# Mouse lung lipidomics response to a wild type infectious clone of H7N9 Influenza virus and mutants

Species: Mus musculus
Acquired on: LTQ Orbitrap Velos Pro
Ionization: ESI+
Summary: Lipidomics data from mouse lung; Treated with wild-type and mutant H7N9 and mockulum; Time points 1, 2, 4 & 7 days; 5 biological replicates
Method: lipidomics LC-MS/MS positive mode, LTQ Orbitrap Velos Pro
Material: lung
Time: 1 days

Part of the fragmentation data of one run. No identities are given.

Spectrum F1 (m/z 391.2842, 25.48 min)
279.109 (100), 148.951 (97), 113.075 (35), 261.159 (27), 166.962 (21), 373.327 (10), 260.248 (5), 333.153 (4), 346.241 (4), 279.834 (4)

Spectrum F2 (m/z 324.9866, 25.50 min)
307.287 (100), 324.986 (62), 265.243 (17), 267.167 (17), 308.125 (16), 306.331 (15), 279.272 (14), 289.218 (12), 280.202 (10), 269.146 (9), 205.194 (6), 193.205 (6), 247.256 (6), 284.155 (5), 237.083 (5), 266.246 (5), 212.151 (4), 209.252 (4)

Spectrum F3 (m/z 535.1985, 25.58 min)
517.315 (100), 341.093 (22), 475.297 (19), 490.072 (17), 518.526 (13), 477.343 (9), 446.364 (7), 194.968 (6), 461.294 (6), 499.381 (5), 329.193 (5), 491.265 (5), 327.074 (4), 253.153 (4), 458.211 (4), 431.185 (4), 271.045 (4), 389.386 (4)

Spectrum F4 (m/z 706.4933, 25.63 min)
184.005 (100), 688.407 (30), 706.484 (28), 648.659 (16), 689.200 (10), 563.548 (8), 662.611 (6), 521.617 (6), 608.347 (6), 698.236 (6), 590.547 (5), 468.302 (5), 625.615 (4), 661.448 (4), 496.437 (4), 254.292 (4), 663.289 (3), 246.056 (3)

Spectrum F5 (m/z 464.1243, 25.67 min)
447.150 (100), 446.429 (69), 419.405 (66), 404.362 (18), 445.536 (16), 334.326 (12), 401.296 (11), 418.332 (8), 406.369 (6), 448.698 (5), 113.036 (5), 408.114 (5), 421.419 (5), 403.368 (4), 383.262 (4), 390.396 (4), 293.312 (4), 359.343 (4)

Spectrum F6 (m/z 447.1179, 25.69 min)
361.026 (100), 343.016 (73), 149.045 (45), 359.027 (19), 151.042 (17), 360.030 (14), 341.018 (11), 342.018 (9), 326.983 (9), 150.045 (7), 167.055 (7), 225.044 (6), 227.039 (6), 149.022 (5), 344.996 (5), 147.065 (4), 223.065 (4), 214.808 (3)

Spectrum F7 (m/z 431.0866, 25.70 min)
361.026 (100), 343.016 (70), 98.984 (38), 149.045 (30), 311.294 (27), 360.029 (22), 359.028 (19), 431.087 (17), 341.018 (14), 342.018 (14), 208.953 (11), 151.042 (10), 167.055 (7), 312.297 (6), 210.950 (6), 326.983 (4), 225.042 (4), 150.043 (3)

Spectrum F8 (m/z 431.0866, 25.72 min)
342.986 (100), 342.001 (20), 341.011 (18), 311.259 (15), 320.882 (13), 318.864 (7), 343.664 (6), 312.293 (4), 415.057 (3)

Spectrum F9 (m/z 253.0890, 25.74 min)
235.138 (100), 211.015 (75), 195.050 (68), 193.076 (22), 217.259 (19), 197.155 (17), 207.266 (13), 168.973 (12), 177.081 (7), 137.047 (6), 181.158 (5), 123.106 (5), 109.128 (5), 236.009 (5), 135.159 (5), 151.015 (5), 139.090 (4), 153.114 (4)

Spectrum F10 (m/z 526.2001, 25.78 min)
449.084 (100), 508.344 (70), 481.340 (61), 463.382 (31), 509.380 (17), 448.122 (12), 465.262 (11), 341.296 (10), 507.383 (10), 445.443 (5), 491.458 (5), 466.254 (5), 470.154 (4), 421.364 (4), 482.519 (3)

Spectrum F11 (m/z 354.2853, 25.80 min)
103.038 (100), 175.011 (72), 337.214 (37), 336.311 (11), 266.973 (11), 309.193 (8)

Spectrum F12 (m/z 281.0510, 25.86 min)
263.164 (100), 245.156 (28), 262.110 (9), 221.133 (8), 264.249 (7), 223.028 (7), 197.112 (6), 239.129 (6), 151.068 (6), 105.036 (5), 135.161 (5), 113.081 (4), 81.105 (4), 225.122 (4), 183.161 (4), 164.136 (4), 207.233 (4)

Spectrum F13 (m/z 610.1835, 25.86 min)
355.069 (100), 285.010 (29), 221.084 (25), 299.062 (18), 149.045 (16), 281.051 (14), 400.984 (12), 239.095 (11), 415.036 (10), 418.995 (6), 344.976 (6), 266.999 (5)

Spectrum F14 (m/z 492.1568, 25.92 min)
447.284 (100), 474.349 (33), 338.322 (10), 473.469 (5), 141.015 (5), 289.179 (5), 448.219 (4), 475.401 (3), 429.190 (3)

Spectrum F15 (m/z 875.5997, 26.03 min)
817.620 (100), 690.669 (33), 857.751 (26), 761.495 (20), 788.593 (14), 839.759 (13), 816.688 (10), 856.973 (6), 734.751 (6), 576.401 (5), 632.417 (5), 703.518 (5), 843.667 (4), 584.404 (4), 821.607 (4), 747.542 (3), 592.278 (3), 818.435 (3)

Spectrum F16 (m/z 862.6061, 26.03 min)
207.998 (100), 184.073 (54), 677.545 (22), 655.564 (18), 120.966 (16), 775.521 (14), 336.191 (5), 219.174 (4)

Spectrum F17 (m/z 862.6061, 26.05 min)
817.633 (100), 677.633 (12), 775.572 (10), 844.594 (10), 761.534 (9), 817.015 (6)

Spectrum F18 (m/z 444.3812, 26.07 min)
311.271 (100), 399.165 (59), 381.253 (32), 426.349 (27), 429.141 (23), 427.440 (14), 341.056 (7), 363.203 (7), 384.061 (7), 388.181 (6), 281.239 (5), 183.061 (4), 255.123 (4), 385.172 (4), 400.127 (4), 151.125 (4), 171.125 (3), 123.078 (3)

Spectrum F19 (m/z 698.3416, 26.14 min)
597.219 (100), 653.282 (64), 541.157 (46), 184.073 (7), 329.096 (7), 409.063 (3), 578.522 (3)

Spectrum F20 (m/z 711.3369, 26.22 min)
653.386 (100), 369.132 (20), 613.487 (13), 693.597 (11), 652.481 (7), 425.670 (6), 651.333 (6), 447.186 (6), 692.790 (5), 597.384 (4), 624.474 (4), 637.375 (3)

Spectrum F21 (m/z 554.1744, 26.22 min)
311.294 (100), 199.133 (92), 100.112 (4)

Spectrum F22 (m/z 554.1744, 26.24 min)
311.283 (100), 199.134 (37), 509.428 (37), 536.413 (34), 491.392 (27), 537.505 (26), 473.460 (11), 535.442 (9), 496.159 (7), 494.364 (7), 431.274 (6), 463.394 (5), 295.261 (4), 433.261 (4), 371.267 (4), 519.517 (3), 421.410 (3), 512.479 (3)

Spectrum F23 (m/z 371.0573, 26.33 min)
328.963 (100), 355.048 (65), 259.127 (31), 195.030 (27), 353.137 (26), 128.937 (11), 241.018 (10), 146.976 (10), 310.851 (9), 294.939 (8), 325.211 (6), 283.215 (4), 309.335 (4), 352.351 (4), 313.148 (3)

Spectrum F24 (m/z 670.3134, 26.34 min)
614.272 (100), 370.186 (71), 369.182 (62), 558.210 (50), 313.119 (21), 181.026 (20), 314.123 (19), 613.261 (16), 557.203 (16), 184.073 (10), 245.096 (9), 100.111 (7), 467.993 (6), 169.903 (5)

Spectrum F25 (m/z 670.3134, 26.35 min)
653.306 (100), 614.303 (72), 613.389 (10), 652.427 (8), 505.137 (7), 558.262 (5), 607.512 (5), 572.709 (4), 625.509 (4), 529.626 (3), 485.366 (3), 370.212 (3)

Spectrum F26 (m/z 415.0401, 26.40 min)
326.960 (100), 397.224 (38), 370.311 (16), 327.989 (11), 267.290 (9), 351.194 (6), 399.085 (6), 131.052 (6), 340.937 (6), 398.354 (5), 369.294 (5), 352.247 (4), 357.227 (4), 325.392 (3), 269.242 (3), 359.229 (3), 406.286 (3), 371.253 (3)

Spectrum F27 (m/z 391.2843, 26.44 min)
279.064 (100), 148.917 (96), 113.059 (37), 260.982 (24), 166.929 (18), 71.102 (13), 373.239 (10)

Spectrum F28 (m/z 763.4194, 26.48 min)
184.073 (100), 185.077 (18), 111.092 (10)

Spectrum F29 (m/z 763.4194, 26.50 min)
578.529 (100), 577.603 (11), 184.027 (10), 745.543 (10), 718.279 (8), 622.590 (6), 700.407 (4), 705.614 (4), 579.724 (3), 719.499 (3)

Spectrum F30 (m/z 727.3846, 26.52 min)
654.419 (100), 669.377 (73), 653.458 (21), 629.689 (14), 369.202 (10), 370.203 (9), 709.598 (6), 607.689 (5), 667.596 (3), 598.297 (3)

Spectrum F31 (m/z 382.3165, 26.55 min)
103.045 (100), 175.063 (58), 364.244 (21), 337.259 (21), 365.254 (6), 322.320 (4), 346.382 (4), 220.227 (3)

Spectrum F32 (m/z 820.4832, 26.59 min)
789.393 (100), 773.474 (77), 802.537 (72), 635.579 (50), 820.482 (28), 733.142 (16), 784.598 (12), 627.045 (11), 184.034 (10), 679.566 (10), 733.880 (7), 761.622 (7), 777.533 (7), 634.711 (7), 714.347 (6), 803.592 (6), 661.671 (6), 633.594 (6)

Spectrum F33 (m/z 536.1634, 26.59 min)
299.062 (100), 281.051 (84), 149.045 (61), 415.036 (41), 344.976 (26), 221.084 (16), 359.028 (15), 167.055 (13), 341.018 (11), 223.063 (10), 326.965 (8), 147.066 (5), 239.094 (5), 225.043 (5)

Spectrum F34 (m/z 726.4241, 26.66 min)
369.182 (100), 184.073 (28), 447.170 (26), 181.025 (8), 543.497 (8), 576.412 (7), 189.150 (7), 170.064 (6), 492.167 (6), 169.821 (6), 205.765 (6), 622.052 (6), 313.165 (6), 276.844 (6), 448.280 (5), 426.675 (5), 207.188 (5)

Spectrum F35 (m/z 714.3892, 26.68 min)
613.268 (100), 669.330 (81), 369.182 (68), 557.205 (33), 313.119 (15), 184.073 (10), 283.109 (6), 181.026 (5), 245.093 (4)

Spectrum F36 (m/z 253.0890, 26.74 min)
235.173 (100), 210.975 (64), 195.029 (59), 193.150 (34), 207.155 (25), 217.156 (13), 197.116 (10), 168.958 (8), 225.163 (7), 211.767 (6), 207.838 (6), 236.134 (6), 179.013 (5), 191.164 (5), 141.102 (5), 151.132 (4), 177.106 (4), 165.055 (4)

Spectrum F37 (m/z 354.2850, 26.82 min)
103.056 (100), 175.081 (78), 337.224 (36), 266.960 (20), 336.248 (9), 309.184 (8)

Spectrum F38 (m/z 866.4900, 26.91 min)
681.695 (100), 835.527 (37), 819.487 (33), 848.659 (20), 779.592 (11), 593.586 (7), 807.517 (7), 820.511 (6), 849.520 (6), 823.580 (5), 767.699 (5), 808.441 (5), 207.999 (4), 834.588 (4), 551.617 (4), 680.517 (4), 659.650 (4), 781.288 (3)

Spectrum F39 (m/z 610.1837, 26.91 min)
355.070 (100), 285.010 (37), 221.084 (30), 299.062 (22), 149.045 (19), 281.051 (16), 239.095 (14), 400.984 (14), 415.036 (10), 418.995 (6), 344.977 (6), 266.999 (6), 167.056 (4), 225.043 (3)

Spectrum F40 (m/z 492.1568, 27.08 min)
447.307 (100), 474.382 (11), 473.536 (5), 141.006 (4), 432.212 (3)

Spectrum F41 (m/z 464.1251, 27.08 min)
445.369 (100), 446.367 (72), 100.112 (38), 179.069 (31), 292.300 (31), 151.150 (28), 404.353 (26), 248.996 (25), 343.019 (25), 359.742 (24), 198.957 (23), 107.887 (22), 257.294 (22), 97.024 (20), 125.908 (20), 133.055 (19)

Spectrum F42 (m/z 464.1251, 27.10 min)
447.139 (100), 446.338 (67), 419.274 (67), 445.351 (39), 401.299 (12), 334.278 (8), 404.346 (7), 418.283 (7), 447.995 (4), 429.232 (4), 171.113 (4), 428.385 (4), 157.050 (4), 365.097 (4), 123.059 (3), 113.113 (3), 421.177 (3), 383.107 (3)

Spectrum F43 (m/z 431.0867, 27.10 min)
361.026 (100), 98.984 (99), 343.016 (67), 149.045 (47), 311.294 (29), 360.029 (20), 359.028 (18), 151.041 (17), 341.018 (14), 208.953 (13), 342.019 (12), 326.984 (11), 167.055 (10), 312.297 (7), 150.044 (6), 210.950 (6), 225.043 (5), 227.039 (5)

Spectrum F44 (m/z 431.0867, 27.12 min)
342.965 (100), 320.884 (23), 341.009 (17), 342.001 (16), 318.896 (11), 415.004 (10), 311.238 (9), 343.676 (5), 236.996 (5), 208.867 (3)

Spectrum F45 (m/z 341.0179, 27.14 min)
281.204 (100), 323.233 (93), 285.170 (58), 299.102 (50), 325.074 (42), 283.041 (41), 322.320 (36), 325.978 (34), 305.323 (30), 267.213 (23), 313.347 (17), 324.027 (17), 137.086 (14), 308.925 (14), 296.266 (14), 294.313 (12), 263.282 (12), 222.740 (11)

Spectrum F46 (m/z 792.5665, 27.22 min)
184.073 (100), 607.555 (48), 509.203 (25), 465.234 (15), 651.452 (12), 605.543 (8), 294.851 (6), 114.124 (6), 257.243 (6), 549.627 (6), 743.009 (6), 214.032 (6), 299.101 (5), 156.139 (5)

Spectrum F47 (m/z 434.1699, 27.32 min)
385.116 (100), 417.020 (35), 237.092 (32), 385.811 (4)

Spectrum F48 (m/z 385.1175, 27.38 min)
163.061 (100), 181.071 (26), 149.045 (25), 299.062 (24), 324.326 (20), 281.051 (19), 297.046 (6), 237.079 (5), 167.055 (5)

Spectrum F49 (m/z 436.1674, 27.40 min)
239.076 (100), 237.079 (84), 100.112 (29), 238.079 (29), 163.060 (19), 98.984 (9), 165.057 (7), 387.116 (5), 94.064 (4), 181.072 (4), 144.906 (3)

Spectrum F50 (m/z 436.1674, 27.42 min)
387.130 (100), 391.253 (49), 419.147 (30), 239.024 (15), 418.507 (11), 237.036 (9), 238.055 (5), 417.326 (4)

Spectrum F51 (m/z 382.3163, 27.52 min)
103.056 (100), 175.055 (55), 364.375 (26), 337.286 (23), 365.268 (6), 347.315 (3), 308.246 (3)

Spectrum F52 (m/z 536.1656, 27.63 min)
299.062 (100), 281.051 (81), 149.045 (61), 415.037 (44), 344.976 (24), 359.028 (16), 221.084 (14), 167.055 (13), 341.018 (11), 223.063 (11), 326.966 (8), 239.095 (6), 147.065 (5), 225.043 (5)

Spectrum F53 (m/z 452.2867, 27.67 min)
407.281 (100), 434.313 (32), 435.299 (20), 389.313 (13), 406.652 (7), 392.107 (7), 416.271 (5), 371.241 (5), 364.092 (4), 390.242 (4), 257.281 (3), 213.192 (3)

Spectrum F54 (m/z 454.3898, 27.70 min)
409.254 (100), 135.035 (57), 391.243 (54), 437.300 (41), 436.311 (32), 396.422 (15), 394.249 (8), 412.331 (8), 373.183 (7), 395.370 (7), 341.251 (5), 339.110 (4), 366.206 (4), 313.668 (4), 380.330 (4), 369.214 (4), 260.136 (3), 355.380 (3)

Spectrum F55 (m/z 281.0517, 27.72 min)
263.159 (100), 221.028 (83), 245.173 (18), 223.083 (17), 264.249 (13), 239.157 (13), 235.233 (12), 207.062 (9), 104.967 (8), 123.141 (8), 253.031 (6), 177.190 (5), 151.157 (5), 183.081 (5), 137.041 (4), 169.117 (4), 222.179 (4), 244.202 (3)

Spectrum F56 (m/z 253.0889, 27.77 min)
235.275 (100), 211.084 (76), 195.032 (51), 217.168 (36), 59.059 (20), 207.191 (16), 193.141 (15), 225.243 (14), 236.295 (11), 151.152 (7), 196.014 (6), 183.153 (6), 169.107 (4), 135.093 (4), 197.138 (4), 177.201 (4), 218.061 (3)

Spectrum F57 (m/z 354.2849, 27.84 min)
103.050 (100), 175.015 (70), 337.261 (27), 266.881 (20), 336.256 (10), 309.077 (8)

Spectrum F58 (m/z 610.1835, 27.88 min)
355.070 (100), 285.010 (29), 221.084 (28), 299.062 (19), 311.294 (18), 281.051 (16), 149.045 (16), 239.095 (13), 400.985 (13), 415.037 (9), 418.994 (6), 266.999 (6), 344.976 (4), 167.055 (3)

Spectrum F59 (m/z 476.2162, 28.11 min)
458.219 (100), 459.243 (98), 371.007 (96), 431.186 (62), 413.192 (42), 395.032 (37), 346.227 (24), 327.036 (23), 355.055 (19), 420.367 (19), 341.020 (18), 169.053 (16), 417.260 (15), 441.168 (13), 419.297 (13), 416.403 (13), 134.991 (12), 369.121 (11)

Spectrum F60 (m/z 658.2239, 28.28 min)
357.068 (100), 355.070 (60), 356.070 (41), 223.063 (28), 285.009 (27), 287.007 (24), 361.027 (19), 225.059 (15), 283.046 (12), 224.062 (11), 343.017 (10), 359.028 (10), 360.022 (9), 650.973 (8), 149.044 (8), 156.135 (8), 109.101 (7), 342.011 (6)
